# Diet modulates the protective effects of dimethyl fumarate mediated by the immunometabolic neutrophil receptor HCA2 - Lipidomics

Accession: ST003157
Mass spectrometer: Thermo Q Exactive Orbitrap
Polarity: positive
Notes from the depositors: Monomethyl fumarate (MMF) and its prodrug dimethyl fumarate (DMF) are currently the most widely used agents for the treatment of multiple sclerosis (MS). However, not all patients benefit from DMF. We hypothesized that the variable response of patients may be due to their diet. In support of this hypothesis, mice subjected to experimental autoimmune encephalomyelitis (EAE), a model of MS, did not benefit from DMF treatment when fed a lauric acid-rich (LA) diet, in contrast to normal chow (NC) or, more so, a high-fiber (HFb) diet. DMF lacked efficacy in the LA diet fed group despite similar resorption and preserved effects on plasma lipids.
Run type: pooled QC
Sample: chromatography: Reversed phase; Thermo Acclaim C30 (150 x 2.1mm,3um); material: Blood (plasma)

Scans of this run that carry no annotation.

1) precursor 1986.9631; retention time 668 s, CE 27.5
[Peak: 146.9820 / 32 | Peak: 184.0739 / 35 | Peak: 198.0892 / 19 | Peak: 502.3342 / 17 | Peak: 506.3638 / 14 | Peak: 603.5357 / 28 | Peak: 625.5193 / 100 | Peak: 626.5229 / 9 | Peak: 749.5137 / 57 | Peak: 808.5855 / 60]

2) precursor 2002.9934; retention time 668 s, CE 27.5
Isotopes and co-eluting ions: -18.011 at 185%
[Peak: 146.9817 / 19 | Peak: 184.0741 / 100 | Peak: 277.3040 / 6 | Peak: 625.5205 / 19 | Peak: 626.5210 / 13 | Peak: 651.5352 / 9 | Peak: 664.5485 / 8 | Peak: 808.5861 / 12 | Peak: 1095.4272 / 8 | Peak: 1772.9302 / 10]

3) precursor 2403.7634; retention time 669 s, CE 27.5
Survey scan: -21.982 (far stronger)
[Peak: 184.0737 / 100 | Peak: 187.4628 / 19 | Peak: 473.1419 / 28 | Peak: 625.5179 / 42 | Peak: 633.3320 / 36 | Peak: 808.5829 / 36 | Peak: 1743.8909 / 33 | Peak: 2324.4233 / 37]

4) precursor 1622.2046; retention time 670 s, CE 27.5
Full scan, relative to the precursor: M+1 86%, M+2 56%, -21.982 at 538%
[Peak: 125.0001 / 2 | Peak: 184.0739 / 100 | Peak: 198.0890 / 2 | Peak: 786.6049 / 3 | Peak: 836.6147 / 3]

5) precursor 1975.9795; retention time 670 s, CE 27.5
[Peak: 146.9825 / 10 | Peak: 184.0740 / 100 | Peak: 185.0768 / 3 | Peak: 198.0891 / 6 | Peak: 603.5390 / 8 | Peak: 625.5194 / 26 | Peak: 749.5126 / 21 | Peak: 786.6025 / 5 | Peak: 808.5865 / 24 | Peak: 809.5859 / 3]

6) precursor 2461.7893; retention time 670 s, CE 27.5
[Peak: 184.0740 / 100 | Peak: 331.2716 / 2 | Peak: 357.4795 / 2 | Peak: 445.5877 / 2 | Peak: 609.6967 / 3 | Peak: 786.6021 / 11 | Peak: 1306.3440 / 3 | Peak: 1494.5604 / 3 | Peak: 1939.0375 / 3]

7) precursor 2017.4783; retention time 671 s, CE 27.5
[Peak: 184.0740 / 100 | Peak: 185.0778 / 3 | Peak: 198.0900 / 3 | Peak: 329.6040 / 2 | Peak: 329.6458 / 3 | Peak: 786.6057 / 6 | Peak: 1088.2979 / 3 | Peak: 1111.4093 / 3]

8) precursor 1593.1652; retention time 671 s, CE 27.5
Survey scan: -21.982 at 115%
[Peak: 146.9824 / 28 | Peak: 184.0737 / 100 | Peak: 262.1928 / 23 | Peak: 333.2784 / 24 | Peak: 342.6303 / 25 | Peak: 421.8147 / 30 | Peak: 625.5198 / 78 | Peak: 791.5027 / 36 | Peak: 808.5895 / 59 | Peak: 1170.4320 / 37]

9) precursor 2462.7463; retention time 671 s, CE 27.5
[Peak: 184.0739 / 100 | Peak: 185.0768 / 5 | Peak: 332.4403 / 3 | Peak: 350.4278 / 2 | Peak: 405.0604 / 2 | Peak: 786.6080 / 8 | Peak: 787.6229 / 4 | Peak: 1117.2256 / 3 | Peak: 2399.7866 / 3]

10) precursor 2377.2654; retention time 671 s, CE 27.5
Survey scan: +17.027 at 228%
[Peak: 184.0740 / 100 | Peak: 198.0894 / 19 | Peak: 502.3315 / 18 | Peak: 506.3627 / 18 | Peak: 625.5233 / 10 | Peak: 663.4325 / 8 | Peak: 1177.0739 / 8 | Peak: 1198.3761 / 14 | Peak: 1198.8839 / 11 | Peak: 2270.6953 / 10]

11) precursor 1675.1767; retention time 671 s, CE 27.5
[Peak: 125.0003 / 4 | Peak: 184.0740 / 100 | Peak: 185.0775 / 5 | Peak: 786.6000 / 3]

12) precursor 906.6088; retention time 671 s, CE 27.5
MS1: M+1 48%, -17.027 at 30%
[Peak: 91.9540 / 100 | Peak: 187.0713 / 59 | Peak: 231.7973 / 65 | Peak: 581.4318 / 87 | Peak: 626.2034 / 85 | Peak: 747.3707 / 58 | Peak: 770.0625 / 62 | Peak: 841.9041 / 77]

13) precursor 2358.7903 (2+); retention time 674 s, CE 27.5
[Peak: 524.3743 / 3 | Peak: 786.6032 / 100 | Peak: 787.6055 / 22 | Peak: 800.6228 / 4 | Peak: 1572.2026 / 25 | Peak: 1573.2012 / 12]

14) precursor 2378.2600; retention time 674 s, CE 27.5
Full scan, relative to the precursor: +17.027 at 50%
[Peak: 184.0739 / 100 | Peak: 198.0896 / 29 | Peak: 502.3306 / 45 | Peak: 506.3593 / 25 | Peak: 603.5401 / 16 | Peak: 625.5170 / 23 | Peak: 808.5817 / 19 | Peak: 824.5518 / 18 | Peak: 1198.3727 / 16 | Peak: 1198.8900 / 21]

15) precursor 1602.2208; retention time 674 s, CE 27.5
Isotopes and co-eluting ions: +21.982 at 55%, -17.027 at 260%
[Peak: 184.0739 / 100 | Peak: 185.0772 / 14 | Peak: 186.0786 / 7 | Peak: 198.0895 / 9 | Peak: 502.3277 / 8 | Peak: 504.3394 / 4 | Peak: 506.3621 / 7 | Peak: 529.9841 / 4 | Peak: 615.5614 / 4 | Peak: 1347.3595 / 5]

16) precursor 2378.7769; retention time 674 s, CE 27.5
[Peak: 184.0740 / 100 | Peak: 198.0896 / 22 | Peak: 502.3317 / 32 | Peak: 506.3622 / 27 | Peak: 603.5372 / 16 | Peak: 625.5232 / 20 | Peak: 749.5146 / 14 | Peak: 805.5751 / 15 | Peak: 808.5854 / 22 | Peak: 1198.8702 / 22]

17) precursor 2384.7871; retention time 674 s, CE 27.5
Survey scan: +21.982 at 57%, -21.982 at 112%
[Peak: 184.0739 / 100 | Peak: 185.0780 / 10 | Peak: 625.5182 / 25 | Peak: 626.5226 / 25 | Peak: 627.5279 / 9 | Peak: 749.5127 / 11 | Peak: 750.5129 / 16 | Peak: 808.5853 / 17 | Peak: 809.5924 / 22 | Peak: 810.5912 / 10]

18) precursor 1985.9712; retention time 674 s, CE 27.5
[Peak: 184.0741 / 59 | Peak: 198.0897 / 49 | Peak: 502.3322 / 100 | Peak: 503.3354 / 31 | Peak: 506.3611 / 62 | Peak: 507.3656 / 22 | Peak: 603.5378 / 29 | Peak: 824.5473 / 20 | Peak: 1108.8193 / 20 | Peak: 1198.8854 / 28]

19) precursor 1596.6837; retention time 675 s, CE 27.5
[Peak: 125.0001 / 3 | Peak: 146.9823 / 6 | Peak: 184.0740 / 100 | Peak: 198.0895 / 2 | Peak: 625.5187 / 5 | Peak: 626.5219 / 6 | Peak: 627.5262 / 3 | Peak: 750.5147 / 3 | Peak: 809.5886 / 3 | Peak: 810.5986 / 4]

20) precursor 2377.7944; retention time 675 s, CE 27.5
[Peak: 184.0740 / 100 | Peak: 198.0895 / 19 | Peak: 502.3295 / 35 | Peak: 506.3611 / 27 | Peak: 603.5413 / 16 | Peak: 625.5175 / 12 | Peak: 805.5840 / 19 | Peak: 808.5791 / 16 | Peak: 1198.3678 / 22 | Peak: 1198.8801 / 20]

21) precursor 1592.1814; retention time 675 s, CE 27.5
[Peak: 184.0736 / 100 | Peak: 353.5255 / 21 | Peak: 416.4023 / 22 | Peak: 480.3021 / 24 | Peak: 502.3319 / 61 | Peak: 506.3626 / 41 | Peak: 619.3594 / 25 | Peak: 684.8282 / 27 | Peak: 857.9833 / 25 | Peak: 1176.8295 / 31]

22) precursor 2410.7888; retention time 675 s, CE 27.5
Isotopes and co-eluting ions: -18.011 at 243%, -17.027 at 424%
[Peak: 184.0740 / 100 | Peak: 185.0762 / 5 | Peak: 197.8857 / 5 | Peak: 415.4779 / 6 | Peak: 625.5181 / 7 | Peak: 787.6113 / 6 | Peak: 809.5937 / 7 | Peak: 1088.6060 / 7 | Peak: 1972.6593 / 8 | Peak: 1983.2860 / 9]

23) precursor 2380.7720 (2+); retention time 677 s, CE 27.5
[Peak: 603.5369 / 11 | Peak: 625.5187 / 58 | Peak: 626.5219 / 13 | Peak: 749.5118 / 56 | Peak: 750.5151 / 14 | Peak: 800.6206 / 4 | Peak: 808.5851 / 100 | Peak: 809.5881 / 29 | Peak: 1594.1820 / 10 | Peak: 1595.1802 / 7]

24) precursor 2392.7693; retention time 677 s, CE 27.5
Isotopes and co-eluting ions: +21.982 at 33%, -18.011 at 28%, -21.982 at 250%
[Peak: 184.0741 / 29 | Peak: 198.0898 / 18 | Peak: 603.5349 / 32 | Peak: 625.5187 / 100 | Peak: 626.5248 / 21 | Peak: 649.5202 / 22 | Peak: 749.5127 / 71 | Peak: 750.5114 / 18 | Peak: 808.5847 / 84 | Peak: 809.5881 / 25]

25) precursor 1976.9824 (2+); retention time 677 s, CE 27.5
[Peak: 603.5359 / 14 | Peak: 625.5184 / 59 | Peak: 626.5223 / 16 | Peak: 749.5115 / 55 | Peak: 750.5153 / 18 | Peak: 786.6033 / 43 | Peak: 787.6061 / 13 | Peak: 808.5848 / 100 | Peak: 809.5888 / 33 | Peak: 1572.2061 / 9]

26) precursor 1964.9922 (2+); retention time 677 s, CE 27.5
[Peak: 524.3742 / 2 | Peak: 786.6033 / 100 | Peak: 787.6061 / 31 | Peak: 788.6138 / 4 | Peak: 800.6238 / 5 | Peak: 1572.2004 / 22 | Peak: 1573.2032 / 13 | Peak: 1574.2004 / 4]

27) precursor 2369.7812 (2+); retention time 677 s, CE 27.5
[Peak: 625.5187 / 46 | Peak: 626.5199 / 14 | Peak: 749.5117 / 53 | Peak: 750.5172 / 14 | Peak: 786.6033 / 37 | Peak: 787.6034 / 10 | Peak: 808.5849 / 100 | Peak: 809.5875 / 35 | Peak: 1594.1798 / 16 | Peak: 1595.1884 / 11]

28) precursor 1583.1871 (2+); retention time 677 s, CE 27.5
[Peak: 502.3317 / 17 | Peak: 603.5369 / 20 | Peak: 625.5185 / 88 | Peak: 626.5231 / 37 | Peak: 749.5118 / 66 | Peak: 750.5142 / 30 | Peak: 786.6029 / 51 | Peak: 787.6099 / 22 | Peak: 808.5846 / 100 | Peak: 809.5882 / 47]

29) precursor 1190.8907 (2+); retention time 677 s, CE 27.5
[Peak: 184.0740 / 100 | Peak: 502.3318 / 5 | Peak: 603.5408 / 6 | Peak: 625.5167 / 27 | Peak: 626.5223 / 7 | Peak: 749.5125 / 19 | Peak: 750.5187 / 7 | Peak: 786.6037 / 12 | Peak: 808.5811 / 29 | Peak: 809.5950 / 10]

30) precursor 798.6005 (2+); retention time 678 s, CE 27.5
[Peak: 125.0002 / 2 | Peak: 184.0741 / 100]

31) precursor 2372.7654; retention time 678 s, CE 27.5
[Peak: 184.0740 / 100 | Peak: 185.0776 / 8 | Peak: 603.5386 / 7 | Peak: 625.5187 / 23 | Peak: 626.5224 / 12 | Peak: 749.5135 / 16 | Peak: 750.5143 / 9 | Peak: 786.5976 / 7 | Peak: 808.5863 / 22 | Peak: 809.5880 / 10]

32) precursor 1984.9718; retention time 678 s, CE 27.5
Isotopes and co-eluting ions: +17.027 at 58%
[Peak: 184.0739 / 100 | Peak: 198.0889 / 29 | Peak: 502.3313 / 70 | Peak: 506.3613 / 57 | Peak: 603.5331 / 18 | Peak: 806.0817 / 20 | Peak: 824.5503 / 20 | Peak: 1104.7777 / 15 | Peak: 1108.8331 / 16 | Peak: 1198.8881 / 28]

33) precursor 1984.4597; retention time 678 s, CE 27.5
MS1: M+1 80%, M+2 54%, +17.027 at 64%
[Peak: 184.0741 / 100 | Peak: 198.0890 / 20 | Peak: 502.3300 / 40 | Peak: 506.3643 / 25 | Peak: 603.5403 / 12 | Peak: 805.5795 / 14 | Peak: 806.0757 / 15 | Peak: 824.5567 / 16 | Peak: 1198.3806 / 12 | Peak: 1198.8763 / 14]

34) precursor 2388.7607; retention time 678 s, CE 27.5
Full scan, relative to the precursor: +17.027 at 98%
[Peak: 184.0741 / 97 | Peak: 198.0892 / 28 | Peak: 603.5372 / 39 | Peak: 625.5198 / 100 | Peak: 626.5264 / 32 | Peak: 749.5068 / 63 | Peak: 750.5156 / 21 | Peak: 808.5852 / 91 | Peak: 809.5895 / 38 | Peak: 2080.1140 / 24]

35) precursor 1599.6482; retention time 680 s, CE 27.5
[Peak: 125.0006 / 2 | Peak: 184.0740 / 100 | Peak: 185.0776 / 8 | Peak: 198.0897 / 2 | Peak: 502.3322 / 4]

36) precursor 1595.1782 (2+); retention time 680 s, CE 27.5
[Peak: 465.2376 / 4 | Peak: 603.5366 / 21 | Peak: 604.5395 / 12 | Peak: 625.5187 / 100 | Peak: 626.5220 / 52 | Peak: 749.5118 / 76 | Peak: 750.5157 / 42 | Peak: 808.5851 / 100 | Peak: 809.5885 / 67 | Peak: 810.5953 / 4]

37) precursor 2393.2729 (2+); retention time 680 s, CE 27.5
[Peak: 603.5353 / 16 | Peak: 625.5194 / 63 | Peak: 626.5234 / 18 | Peak: 649.5166 / 15 | Peak: 749.5125 / 55 | Peak: 750.5135 / 22 | Peak: 773.5122 / 10 | Peak: 808.5847 / 100 | Peak: 809.5884 / 41 | Peak: 832.5856 / 18]

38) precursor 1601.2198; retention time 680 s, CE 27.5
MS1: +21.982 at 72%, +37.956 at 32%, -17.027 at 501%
[Peak: 146.9821 / 5 | Peak: 184.0739 / 100 | Peak: 185.0773 / 16 | Peak: 186.0783 / 4 | Peak: 198.0895 / 4 | Peak: 502.3322 / 5 | Peak: 503.3304 / 4 | Peak: 506.3632 / 5 | Peak: 549.6666 / 3 | Peak: 625.5181 / 6]

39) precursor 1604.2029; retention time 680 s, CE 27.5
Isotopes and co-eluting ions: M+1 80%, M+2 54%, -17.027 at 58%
[Peak: 124.9998 / 4 | Peak: 138.2221 / 2 | Peak: 146.9821 / 3 | Peak: 184.0739 / 100 | Peak: 507.1740 / 7 | Peak: 625.5233 / 6 | Peak: 626.5268 / 5 | Peak: 627.5260 / 5 | Peak: 866.6306 / 3 | Peak: 1061.4989 / 4]

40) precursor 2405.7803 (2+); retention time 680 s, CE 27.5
[Peak: 625.5217 / 59 | Peak: 626.5228 / 31 | Peak: 649.5183 / 19 | Peak: 749.5123 / 61 | Peak: 750.5156 / 21 | Peak: 808.5853 / 100 | Peak: 809.5895 / 45 | Peak: 810.5947 / 13 | Peak: 832.5861 / 17 | Peak: 833.5915 / 11]

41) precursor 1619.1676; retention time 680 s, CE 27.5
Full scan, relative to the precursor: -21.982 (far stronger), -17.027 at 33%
[Peak: 146.9824 / 100 | Peak: 625.5195 / 97 | Peak: 626.5229 / 44 | Peak: 649.5179 / 99 | Peak: 650.5213 / 67 | Peak: 749.5117 / 72 | Peak: 750.5102 / 38 | Peak: 808.5895 / 54 | Peak: 809.5851 / 45 | Peak: 832.5884 / 33]

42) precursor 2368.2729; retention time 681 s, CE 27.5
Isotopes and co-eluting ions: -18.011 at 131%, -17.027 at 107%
[Peak: 184.0740 / 100 | Peak: 198.0889 / 12 | Peak: 603.5403 / 24 | Peak: 625.5187 / 82 | Peak: 626.5215 / 27 | Peak: 749.5143 / 50 | Peak: 750.5204 / 15 | Peak: 808.5889 / 64 | Peak: 809.5888 / 33 | Peak: 939.8777 / 9]

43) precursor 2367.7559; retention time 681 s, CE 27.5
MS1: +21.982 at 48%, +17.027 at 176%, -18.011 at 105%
[Peak: 184.0740 / 100 | Peak: 198.0896 / 12 | Peak: 603.5421 / 22 | Peak: 625.5175 / 65 | Peak: 626.5250 / 19 | Peak: 749.5133 / 49 | Peak: 750.5101 / 9 | Peak: 808.5793 / 52 | Peak: 809.5889 / 13 | Peak: 2071.1941 / 9]

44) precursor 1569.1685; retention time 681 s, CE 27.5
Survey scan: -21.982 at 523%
[Peak: 146.9817 / 20 | Peak: 184.0741 / 100 | Peak: 307.4316 / 7 | Peak: 389.5379 / 7 | Peak: 392.7067 / 7 | Peak: 477.3177 / 7 | Peak: 625.5246 / 18 | Peak: 626.5249 / 17 | Peak: 724.4988 / 10 | Peak: 750.5197 / 11]

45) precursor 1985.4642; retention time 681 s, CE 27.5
[Peak: 146.9819 / 16 | Peak: 184.0738 / 100 | Peak: 198.0889 / 23 | Peak: 502.3286 / 48 | Peak: 506.3654 / 32 | Peak: 603.5411 / 17 | Peak: 625.5168 / 21 | Peak: 806.0850 / 24 | Peak: 824.5497 / 16 | Peak: 1537.6051 / 15]

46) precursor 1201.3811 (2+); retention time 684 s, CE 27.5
[Peak: 198.0892 / 4 | Peak: 465.2356 / 4 | Peak: 603.5367 / 25 | Peak: 604.5402 / 5 | Peak: 625.5186 / 100 | Peak: 626.5214 / 28 | Peak: 749.5120 / 64 | Peak: 750.5146 / 20 | Peak: 808.5846 / 77 | Peak: 809.5888 / 26]

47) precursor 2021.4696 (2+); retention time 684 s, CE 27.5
[Peak: 603.5383 / 14 | Peak: 625.5193 / 61 | Peak: 626.5223 / 14 | Peak: 749.5130 / 51 | Peak: 750.5193 / 13 | Peak: 808.5840 / 100 | Peak: 809.5882 / 28 | Peak: 1278.0450 / 5 | Peak: 1594.1714 / 10 | Peak: 3519.6877 / 5]

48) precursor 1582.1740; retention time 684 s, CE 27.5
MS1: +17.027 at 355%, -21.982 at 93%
[Peak: 146.9821 / 35 | Peak: 184.0741 / 100 | Peak: 185.0778 / 11 | Peak: 603.5328 / 11 | Peak: 613.5192 / 10 | Peak: 625.5205 / 40 | Peak: 626.5204 / 9 | Peak: 749.5150 / 16 | Peak: 808.5903 / 18 | Peak: 1005.6940 / 7]

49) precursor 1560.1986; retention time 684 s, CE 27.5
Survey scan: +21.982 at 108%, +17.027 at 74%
[Peak: 124.9997 / 3 | Peak: 184.0740 / 100 | Peak: 507.1021 / 3 | Peak: 507.1669 / 4 | Peak: 507.2952 / 3 | Peak: 625.5201 / 4 | Peak: 650.5266 / 4 | Peak: 900.7643 / 3 | Peak: 963.1377 / 3 | Peak: 1062.4802 / 3]

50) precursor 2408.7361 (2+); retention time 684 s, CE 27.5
[Peak: 581.8281 / 16 | Peak: 603.5355 / 15 | Peak: 625.5201 / 87 | Peak: 626.5247 / 40 | Peak: 749.5076 / 67 | Peak: 750.5195 / 27 | Peak: 808.5812 / 100 | Peak: 809.5919 / 46 | Peak: 810.5922 / 24 | Peak: 832.5908 / 19]

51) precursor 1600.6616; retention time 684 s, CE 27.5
[Peak: 146.9823 / 10 | Peak: 184.0739 / 100 | Peak: 185.0778 / 12 | Peak: 186.0787 / 5 | Peak: 502.3340 / 4 | Peak: 625.5232 / 8 | Peak: 626.5225 / 9 | Peak: 649.5225 / 6 | Peak: 749.5156 / 5 | Peak: 809.5896 / 5]

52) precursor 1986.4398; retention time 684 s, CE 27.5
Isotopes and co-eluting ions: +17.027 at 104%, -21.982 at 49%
[Peak: 146.9821 / 52 | Peak: 184.0739 / 63 | Peak: 571.6528 / 15 | Peak: 603.5367 / 31 | Peak: 625.5168 / 100 | Peak: 626.5249 / 48 | Peak: 749.5101 / 61 | Peak: 808.5869 / 69 | Peak: 809.5873 / 22 | Peak: 1140.5404 / 16]

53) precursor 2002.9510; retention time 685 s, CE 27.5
[Peak: 146.9823 / 66 | Peak: 184.0741 / 54 | Peak: 603.5399 / 27 | Peak: 625.5206 / 100 | Peak: 626.5240 / 51 | Peak: 649.5202 / 25 | Peak: 749.5098 / 53 | Peak: 750.5188 / 31 | Peak: 808.5871 / 57 | Peak: 809.5911 / 27]

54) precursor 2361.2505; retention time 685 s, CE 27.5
[Peak: 184.0740 / 100 | Peak: 603.5336 / 6 | Peak: 604.5419 / 8 | Peak: 625.5125 / 24 | Peak: 626.5272 / 7 | Peak: 749.5110 / 16 | Peak: 808.5830 / 24 | Peak: 809.5848 / 7 | Peak: 810.5935 / 8 | Peak: 994.0929 / 5]

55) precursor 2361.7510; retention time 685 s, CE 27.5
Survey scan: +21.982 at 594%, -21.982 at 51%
[Peak: 184.0739 / 100 | Peak: 198.0889 / 7 | Peak: 603.5265 / 7 | Peak: 604.5527 / 8 | Peak: 625.5207 / 38 | Peak: 626.5222 / 12 | Peak: 749.5123 / 16 | Peak: 808.5848 / 24 | Peak: 809.5871 / 14 | Peak: 1135.5980 / 6]

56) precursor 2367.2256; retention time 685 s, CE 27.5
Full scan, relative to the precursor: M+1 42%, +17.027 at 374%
[Peak: 184.0739 / 100 | Peak: 335.8650 / 15 | Peak: 603.5414 / 15 | Peak: 625.5187 / 61 | Peak: 626.5219 / 54 | Peak: 749.5128 / 45 | Peak: 808.5823 / 62 | Peak: 809.5849 / 17 | Peak: 852.0996 / 15 | Peak: 970.6636 / 15]

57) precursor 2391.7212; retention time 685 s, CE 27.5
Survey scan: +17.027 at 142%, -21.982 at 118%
[Peak: 184.0740 / 77 | Peak: 603.5392 / 21 | Peak: 625.5173 / 100 | Peak: 626.5259 / 40 | Peak: 749.5181 / 67 | Peak: 750.5040 / 19 | Peak: 808.5898 / 51 | Peak: 809.5908 / 37 | Peak: 2070.4136 / 17 | Peak: 2190.6765 / 18]

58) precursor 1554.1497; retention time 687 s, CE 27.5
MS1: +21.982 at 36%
[Peak: 125.0004 / 4 | Peak: 184.0740 / 100 | Peak: 185.0776 / 6 | Peak: 786.6085 / 3 | Peak: 787.6089 / 3]

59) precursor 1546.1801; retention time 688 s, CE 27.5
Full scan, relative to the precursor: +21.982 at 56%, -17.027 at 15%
[Peak: 184.0739 / 100 | Peak: 507.0457 / 2]

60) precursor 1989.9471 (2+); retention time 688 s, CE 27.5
[Peak: 603.5404 / 15 | Peak: 625.5186 / 79 | Peak: 626.5214 / 30 | Peak: 627.5291 / 5 | Peak: 749.5107 / 58 | Peak: 750.5129 / 23 | Peak: 751.5234 / 9 | Peak: 808.5847 / 100 | Peak: 809.5895 / 41 | Peak: 810.5954 / 10]
